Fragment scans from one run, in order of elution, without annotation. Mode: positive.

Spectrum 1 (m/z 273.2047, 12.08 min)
productMz = { 161.0388,143.0518,241.1417,129.0553 };
y = { 100,71,15,5 };

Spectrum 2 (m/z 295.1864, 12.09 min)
productMz = { 182.9977,232.8665,277.2420,263.3167,265.1578,262.2895,253.1395,259.2218,254.2772 };
y = { 100,80,37,17,10,6,5,4,4 };

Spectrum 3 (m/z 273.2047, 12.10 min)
productMz = { 161.0440,143.0567,241.1968,129.1088 };
y = { 100,66,16,6 };

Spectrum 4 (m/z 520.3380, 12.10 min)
productMz = { 502.8613,502.2397 };
y = { 100,56 };

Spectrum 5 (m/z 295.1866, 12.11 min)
productMz = { 183.1010,232.8749,277.2722,263.2390,264.9093,251.0778,266.1433,267.1619,253.2411,278.2152 };
y = { 100,75,29,22,14,11,6,5,5,4 };

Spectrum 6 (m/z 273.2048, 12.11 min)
productMz = { 161.0316,143.0536,241.1602,129.0289,111.1223 };
y = { 100,79,17,7,5 };

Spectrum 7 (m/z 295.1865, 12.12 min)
productMz = { 183.0641,232.8977,277.2869,263.2105,265.1342,251.0844,264.2823,245.2311 };
y = { 100,62,28,12,8,5,5,5 };

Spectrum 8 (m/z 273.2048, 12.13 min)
productMz = { 161.0533,143.0354,241.1745,129.0571,255.2651 };
y = { 100,77,16,6,4 };

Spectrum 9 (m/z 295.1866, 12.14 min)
productMz = { 183.0739,232.9117,263.2937,265.3031,251.1937,267.2378,279.0898,252.3127,233.9715,223.1172,250.2052 };
y = { 100,98,18,12,9,7,6,6,5,5,4 };

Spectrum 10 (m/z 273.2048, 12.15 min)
productMz = { 161.0988,143.1381,241.2552 };
y = { 100,82,18 };

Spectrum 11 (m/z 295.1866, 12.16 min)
productMz = { 183.0503,232.8864,263.1042,265.1985,251.2245,280.1643,233.9831,231.9139 };
y = { 100,96,23,17,9,8,6,4 };

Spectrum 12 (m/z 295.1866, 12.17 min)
productMz = { 183.0428,232.8840,277.2610,263.2153,250.0758,251.1287,267.2432,252.1975,265.0758,280.2727,278.1808,259.1980 };
y = { 100,95,33,19,10,9,9,7,7,5,4,4 };

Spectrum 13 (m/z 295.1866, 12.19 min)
productMz = { 232.9098,183.0444,277.3206,265.0983,251.1267,263.2624,249.2131,264.2294,250.2701,199.2495,267.1560,280.2567,252.1873 };
y = { 100,99,34,12,10,9,9,7,7,6,5,4,4 };

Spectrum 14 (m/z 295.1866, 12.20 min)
productMz = { 232.9588,183.0882,263.2699,265.1872,251.1086,235.2835,267.1581,237.1454,234.0031,218.9087,259.3163,264.2515,279.2969,280.3262 };
y = { 100,100,17,15,10,6,6,6,5,5,5,4,4,4 };

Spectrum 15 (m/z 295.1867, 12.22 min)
productMz = { 232.9258,183.0582,277.3242,263.3120,233.9678,251.2072,265.1250,235.1344,218.9426,280.2460,223.1431,252.0896,264.1679 };
y = { 100,81,42,20,12,10,10,7,6,5,5,5,5 };

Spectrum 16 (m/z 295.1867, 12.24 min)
productMz = { 232.9185,183.1530,277.3190,263.2667,265.2008,251.1382,233.9793,280.2354,219.1037,267.3043,237.1363,235.2929 };
y = { 100,67,30,17,13,9,8,5,5,4,4,4 };

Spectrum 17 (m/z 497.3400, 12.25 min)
productMz = { 478.7273,479.5520 };
y = { 100,44 };

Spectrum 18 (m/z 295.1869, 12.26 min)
productMz = { 232.8877,183.0604,277.2451,265.0790,263.2979,267.1786,233.9392,251.0883,238.1398,249.1114,264.1125,239.1116 };
y = { 100,34,26,12,11,7,6,5,5,5,5,4 };

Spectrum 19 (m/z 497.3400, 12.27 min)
productMz = { 478.6627,479.5251 };
y = { 100,57 };

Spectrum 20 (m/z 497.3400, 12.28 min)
productMz = { 478.6808,479.5276,185.1294 };
y = { 100,61,4 };

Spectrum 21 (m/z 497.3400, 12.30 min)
productMz = { 478.6540,479.3914 };
y = { 100,25 };

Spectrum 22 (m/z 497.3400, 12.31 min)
productMz = { 478.6811,479.5179,185.1293 };
y = { 100,57,4 };

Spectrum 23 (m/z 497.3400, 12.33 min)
productMz = { 184.1984,479.4223,185.0692 };
y = { 100,53,5 };

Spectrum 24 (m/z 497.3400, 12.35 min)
productMz = { 184.1028,479.4270,185.0854 };
y = { 100,84,9 };

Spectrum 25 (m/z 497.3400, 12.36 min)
productMz = { 184.1042,479.4356,185.0827 };
y = { 100,84,8 };

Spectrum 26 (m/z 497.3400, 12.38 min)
productMz = { 479.3763,185.0582,479.9794 };
y = { 100,14,6 };

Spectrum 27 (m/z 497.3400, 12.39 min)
productMz = { 478.6847,479.5818 };
y = { 100,65 };

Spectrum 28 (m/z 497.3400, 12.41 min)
productMz = { 478.6969,479.5847,185.1360 };
y = { 100,66,4 };

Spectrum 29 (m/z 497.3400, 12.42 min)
productMz = { 478.6834 };
y = { 100 };

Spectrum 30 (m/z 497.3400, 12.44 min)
productMz = { 478.6898,479.5382 };
y = { 100,64 };

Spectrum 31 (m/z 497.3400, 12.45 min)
productMz = { 479.4254,185.0984 };
y = { 100,11 };

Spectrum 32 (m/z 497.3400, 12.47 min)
productMz = { 478.6624,479.4134 };
y = { 100,25 };

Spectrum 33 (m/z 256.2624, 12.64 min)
productMz = { 88.1002,116.1205,130.1461,158.1576,186.1510,172.1605,144.1316,200.1787,95.1027,100.1334,97.1270,107.1330,135.0844,121.1030 };
y = { 100,41,21,18,17,16,13,12,10,9,9,6,5,5 };

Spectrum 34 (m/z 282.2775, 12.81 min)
productMz = { 265.3128,247.2834,149.1407,163.1591,135.1103,95.1203,177.1490,97.1012,111.1443,109.1494,226.2365,198.1716,191.1441,151.1552 };
y = { 100,79,11,8,6,6,6,5,5,5,5,5,4,4 };

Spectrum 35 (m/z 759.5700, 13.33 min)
productMz = { 496.3525,502.3257,478.3320,497.3502,575.4979,503.3101,520.3151,479.3602,576.4824,521.3074,504.3012,498.3525,574.5022,698.5413 };
y = { 100,78,45,37,29,29,21,15,15,9,7,6,5,5 };

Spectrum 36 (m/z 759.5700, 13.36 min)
productMz = { 496.3932,502.3585,478.3997,497.3854,503.3760,575.5541,520.3401,479.4023,576.5550,521.3256,504.3747,698.5854,498.4055,574.5518 };
y = { 100,81,44,39,30,28,20,15,14,9,8,7,6,5 };

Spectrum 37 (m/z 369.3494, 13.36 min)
productMz = { 243.2307,161.1393,233.2336,287.3040,135.1389,259.2777,147.1206,189.1467,203.1826,273.3425,175.1243,215.1788,149.1185,229.1856 };
y = { 100,83,65,65,62,62,59,55,55,51,49,45,43,30 };

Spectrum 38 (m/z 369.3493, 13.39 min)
productMz = { 243.2976,161.1970,189.1863,215.2264,147.1727,203.1969,175.1871,229.2646,149.1823,219.2575,337.3098,217.2780,205.2096,201.2176 };
y = { 100,90,61,57,56,55,51,40,36,31,30,28,22,20 };

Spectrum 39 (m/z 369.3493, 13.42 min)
productMz = { 243.2526,161.1321,259.2907,233.2812,135.1406,287.3484,257.2741,189.1577,203.1715,147.1382,273.3040,215.1827,175.1253,149.1523 };
y = { 100,87,68,67,66,65,59,57,55,52,48,47,45,40 };

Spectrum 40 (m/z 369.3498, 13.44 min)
productMz = { 243.2960,161.1496,233.2826,135.1647,259.3213,257.2997,147.1517,189.1452,203.1586,175.1959,273.3378,215.1979,229.2499,149.1585 };
y = { 100,88,76,64,62,60,59,58,57,52,46,46,39,37 };

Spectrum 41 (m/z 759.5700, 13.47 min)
productMz = { 496.3856,502.3779,478.3987,497.3578,575.5602,503.3801,520.3609,479.3839,576.5535,521.3616,504.3726,699.5775,498.3871,698.5964 };
y = { 100,72,39,33,26,26,19,13,12,8,6,6,6,6 };

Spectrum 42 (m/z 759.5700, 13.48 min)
productMz = { 496.3406,502.3204,478.3646,497.3237,503.3134,575.4980,520.3132,479.3394,576.4814,521.2907,504.3441,698.5330,699.4883,498.3023 };
y = { 100,79,45,33,31,29,20,15,12,10,9,7,5,5 };

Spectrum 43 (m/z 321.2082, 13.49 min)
productMz = { 193.1176,223.1495,105.0369,119.0437,191.1283,121.0774,319.3329,107.0601,137.0708,133.0917,289.1553,303.3415,95.0472,109.0865 };
y = { 100,77,68,61,59,51,50,49,48,46,45,45,44,43 };

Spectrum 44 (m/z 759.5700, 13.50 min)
productMz = { 496.3984,502.3704,478.4071,497.3734,503.3619,575.5490,520.3359,479.3870,576.5326,521.2996,504.3609,498.3905,699.6077,698.6368 };
y = { 100,78,44,35,31,30,21,15,14,10,7,7,6,5 };

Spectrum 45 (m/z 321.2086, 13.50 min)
productMz = { 193.1003,105.0561,119.0408,223.1187,107.0136,121.1392,191.0916,303.2965,137.0925,319.3163,123.1132,95.0652,151.1699,289.1447 };
y = { 100,76,74,67,60,58,58,56,55,54,53,47,46,45 };

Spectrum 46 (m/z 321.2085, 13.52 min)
productMz = { 193.1414,105.0545,119.0504,223.1043,191.0693,107.0308,137.0706,121.0684,133.0483,319.2807,289.1964,109.0827,217.1613,151.0787 };
y = { 100,78,65,63,59,54,53,50,48,46,43,42,41,41 };

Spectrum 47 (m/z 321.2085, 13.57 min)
productMz = { 193.1355,223.1613,105.0497,191.1058,119.0885,137.1123,303.2802,107.0858,109.0923,179.1187,319.3250,133.0873,121.1039,149.1850 };
y = { 100,66,65,59,58,51,50,49,46,43,43,42,40,36 };

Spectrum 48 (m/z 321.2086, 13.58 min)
productMz = { 193.1082,223.1000,105.0288,191.0854,107.0119,319.2720,119.0141,109.0631,137.1353,179.0887,303.2890,133.0195,121.0490,135.0953 };
y = { 100,79,72,57,56,55,53,53,53,51,49,49,47,45 };

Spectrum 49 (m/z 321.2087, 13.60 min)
productMz = { 193.0779,105.0327,119.0459,107.0436,223.0875,137.0963,319.2699,109.0356,289.1376,303.2559,133.0419,135.1197,191.0870,123.0716 };
y = { 100,61,58,54,53,51,48,46,46,45,42,41,41,40 };

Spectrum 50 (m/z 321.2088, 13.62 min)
productMz = { 193.1294,105.0312,223.1216,191.0887,119.0462,107.0325,109.0995,303.2665,137.0948,217.1562,319.2827,135.0528,123.0676,121.0772 };
y = { 100,69,69,68,60,59,56,55,52,52,49,48,45,45 };

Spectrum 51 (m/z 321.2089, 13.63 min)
productMz = { 193.0958,105.0167,223.1393,119.0285,191.0634,107.0860,135.0294,137.0425,133.0665,179.1344,303.3161,121.0624,319.3232,123.1072 };
y = { 100,79,79,66,65,58,56,54,51,47,46,45,43,43 };

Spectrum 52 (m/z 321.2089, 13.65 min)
productMz = { 193.1372,223.1311,119.0542,105.0903,107.0800,319.3232,191.1142,133.0841,303.3155,137.0874,109.0656,135.0705,121.0605,123.1017 };
y = { 100,84,73,68,58,57,57,56,52,52,51,46,46,44 };

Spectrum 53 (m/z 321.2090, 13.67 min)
productMz = { 193.1157,223.1928,105.0359,119.0465,191.0859,107.0591,135.0759,137.0619,121.0740,319.2641,303.2815,179.1984,133.0000,289.1363 };
y = { 100,69,64,63,59,53,52,51,50,48,47,45,45,44 };

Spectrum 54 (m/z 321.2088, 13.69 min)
productMz = { 193.1455,105.0512,191.1312,223.1295,119.1465,133.0499,319.3076,107.0435,121.0481,137.0867,109.0788,179.1057,217.1719,151.1079 };
y = { 100,65,58,57,56,54,54,51,48,48,47,46,42,41 };

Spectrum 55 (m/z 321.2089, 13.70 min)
productMz = { 193.1208,105.0581,223.1642,119.0429,191.1055,137.0920,319.3214,133.0813,109.0883,121.0811,303.3174,217.1762,289.2870,135.0834 };
y = { 100,67,63,63,58,54,52,49,49,48,47,45,41,40 };

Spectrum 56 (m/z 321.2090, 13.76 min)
productMz = { 193.0631,223.0721,105.0188,191.1071,119.0525,107.0275,319.2586,303.2656,133.0228,109.0788,137.0334,135.0722,120.9943,289.1425 };
y = { 100,78,74,72,63,61,59,57,56,55,53,53,49,47 };

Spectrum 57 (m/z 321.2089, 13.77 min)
productMz = { 193.1212,223.1103,105.0473,319.2586,191.0981,119.0609,107.0833,133.0618,289.1107,137.0858,109.0678,179.1260,217.1377,303.3047 };
y = { 100,64,64,59,57,56,55,51,49,48,48,48,45,41 };

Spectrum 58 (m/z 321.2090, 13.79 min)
productMz = { 193.0899,223.1687,107.0356,119.0347,191.0806,105.0438,319.2654,303.1922,135.0675,137.1069,133.0455,217.1179,109.0817,289.0431 };
y = { 100,74,63,62,60,60,50,48,48,47,45,45,45,44 };

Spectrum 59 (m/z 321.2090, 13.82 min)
productMz = { 193.0839,105.0219,223.0983,191.0470,107.0703,119.0497,109.0633,289.1850,303.2538,137.0476,133.0552,151.0449,217.1507,319.2885 };
y = { 100,66,62,58,55,54,52,49,48,47,46,44,44,43 };

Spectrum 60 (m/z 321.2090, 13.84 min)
productMz = { 193.1536,223.1728,119.0787,319.3445,107.0691,303.2983,133.0866,105.0522,109.1308,191.1142,289.1899,121.0314,137.1004,135.1022 };
y = { 100,67,59,57,49,48,48,48,46,44,44,43,41,37 };

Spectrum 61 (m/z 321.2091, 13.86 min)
productMz = { 193.0886,223.0956,105.0344,119.0240,289.0835,303.2893,107.0810,121.0505,109.0642,319.2857,133.0374,135.0732,217.1244,137.0698 };
y = { 100,68,61,54,53,52,50,50,48,44,44,42,41,41 };

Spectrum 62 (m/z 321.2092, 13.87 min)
productMz = { 193.1172,223.1268,105.0633,137.0532,119.0520,191.1532,121.0664,109.0839,133.0664,303.3154,319.3365,107.0725,289.1912,135.0914 };
y = { 100,63,60,56,55,53,49,48,47,45,44,44,42,41 };

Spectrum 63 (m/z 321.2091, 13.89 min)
productMz = { 193.1339,223.1989,119.0414,191.1073,105.0317,319.3233,107.0480,121.0679,137.0768,289.2663,303.2705,217.1556,133.0271,149.0972 };
y = { 100,65,65,64,56,52,51,49,49,46,45,41,40,38 };

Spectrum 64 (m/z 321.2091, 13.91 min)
productMz = { 193.0972,223.1259,119.0358,105.0600,191.0688,319.2806,137.0739,107.1372,303.2625,289.1834,109.0576,135.0623,217.1497,121.0804 };
y = { 100,82,72,64,63,61,56,56,55,54,53,46,46,46 };

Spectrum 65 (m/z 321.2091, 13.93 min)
productMz = { 193.1059,105.0415,223.0923,119.0397,191.1104,109.0884,289.1097,133.0718,137.0638,121.0370,107.0340,135.0378,319.3030,303.3133 };
y = { 100,69,63,56,51,49,48,45,45,45,44,43,43,42 };

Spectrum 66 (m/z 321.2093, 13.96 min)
productMz = { 193.1065,223.1483,105.0534,107.1443,119.0554,289.3293,191.1407,137.0980,303.3355,319.3310,133.0742,217.1509,135.1790,109.0736 };
y = { 100,64,59,55,54,51,49,49,44,43,43,42,40,39 };

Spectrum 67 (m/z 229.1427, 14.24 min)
productMz = { 211.1389,147.0713,129.1022,193.1431,187.0984,197.0638,199.0131,201.0503,111.1350,141.1609 };
y = { 100,42,40,12,8,8,7,7,6,4 };

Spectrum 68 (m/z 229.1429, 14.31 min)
productMz = { 211.1279,147.0635,129.1040,193.1668,197.0879,111.0923,198.9968,187.0732,201.0961 };
y = { 100,49,45,13,8,8,8,7,5 };

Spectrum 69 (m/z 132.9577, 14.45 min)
productMz = { 101.0232,88.9883,88.0436,91.1262 };
y = { 100,100,7,4 };

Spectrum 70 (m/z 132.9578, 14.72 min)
productMz = { 88.9832,100.9865,105.1132,88.0464,90.0441 };
y = { 100,87,10,5,4 };

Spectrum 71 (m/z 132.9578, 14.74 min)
productMz = { 88.9928,101.0523,105.0815,87.1247,88.0581 };
y = { 100,78,11,10,5 };

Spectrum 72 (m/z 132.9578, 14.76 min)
productMz = { 89.0020,101.0593,87.0858,105.1098,88.1065 };
y = { 100,82,11,9,5 };

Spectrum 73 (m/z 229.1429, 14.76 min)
productMz = { 211.1510,147.0806,129.1042,193.1196,197.0222,199.0168,187.1498,141.0010 };
y = { 100,48,38,12,11,7,5,4 };

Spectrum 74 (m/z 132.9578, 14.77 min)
productMz = { 88.9794,101.0573,87.0277,105.0757,86.1232,88.1084,91.1051 };
y = { 100,86,11,9,7,6,4 };

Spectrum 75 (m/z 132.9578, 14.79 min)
productMz = { 88.9619,101.0151,87.0992,105.0619,88.0652 };
y = { 100,85,12,9,5 };

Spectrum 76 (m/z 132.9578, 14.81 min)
productMz = { 88.9593,101.0433,105.0511,87.0444,88.0125 };
y = { 100,80,11,11,5 };

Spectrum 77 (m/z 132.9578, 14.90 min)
productMz = { 88.9920,101.0539,87.0569,105.1022,88.0595 };
y = { 100,82,11,7,6 };

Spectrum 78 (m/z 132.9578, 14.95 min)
productMz = { 88.9844,101.0390,105.1125,87.0614,88.0895,91.0962 };
y = { 100,79,11,11,5,4 };

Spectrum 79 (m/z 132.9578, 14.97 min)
productMz = { 88.9920,101.0282,105.1357,87.1232,88.1078 };
y = { 100,69,11,9,4 };

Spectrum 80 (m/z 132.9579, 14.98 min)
productMz = { 88.9923,101.0466,87.0400,105.1172,88.0527 };
y = { 100,73,10,8,6 };

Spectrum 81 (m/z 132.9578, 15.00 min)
productMz = { 88.9582,101.0161,87.1066,88.0935,105.1237 };
y = { 100,74,10,7,7 };

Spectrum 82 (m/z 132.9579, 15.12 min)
productMz = { 88.9892,101.0462,87.0513,88.0289,115.1263 };
y = { 100,75,10,4,4 };

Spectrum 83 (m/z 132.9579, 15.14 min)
productMz = { 88.9575,101.0391,87.0254,88.0501 };
y = { 100,67,11,5 };

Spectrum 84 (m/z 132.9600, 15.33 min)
productMz = { 89.0035,101.0382,105.0848,87.0593,88.0821 };
y = { 100,71,10,8,5 };

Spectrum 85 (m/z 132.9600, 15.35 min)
productMz = { 88.9581,101.0146,87.0884,86.1236 };
y = { 100,56,10,5 };

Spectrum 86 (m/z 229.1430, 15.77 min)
productMz = { 211.1744,147.1250,129.1028,193.1315,197.0398,111.0908,199.0875,141.1471 };
y = { 100,48,39,12,11,7,4,4 };

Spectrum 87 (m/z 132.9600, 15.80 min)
productMz = { 89.0010,101.0376,87.0069,105.0679 };
y = { 100,59,10,7 };

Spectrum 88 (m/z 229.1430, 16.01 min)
productMz = { 211.1275,147.0554,129.1005,193.2110,197.0164,111.0778,83.1106,141.1046,198.9753 };
y = { 100,47,37,10,9,7,5,5,5 };

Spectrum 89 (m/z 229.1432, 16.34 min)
productMz = { 211.1447,147.0813,129.1026,193.1146,197.0355 };
y = { 100,42,40,12,7 };

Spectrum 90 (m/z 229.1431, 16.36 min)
productMz = { 211.1231,147.0428,129.1010,193.1329,197.0316,111.0947,83.1036,141.1576,198.9713,101.1172 };
y = { 100,52,40,12,12,9,6,6,5,4 };

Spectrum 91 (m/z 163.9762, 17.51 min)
productMz = { 131.9724,133.9619,117.9864,135.0302 };
y = { 100,45,18,4 };

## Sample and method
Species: Homo sapiens
Acquired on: LTQ Orbitrap Velos (Thermo Scientific)
Material: maternal plasma
Project: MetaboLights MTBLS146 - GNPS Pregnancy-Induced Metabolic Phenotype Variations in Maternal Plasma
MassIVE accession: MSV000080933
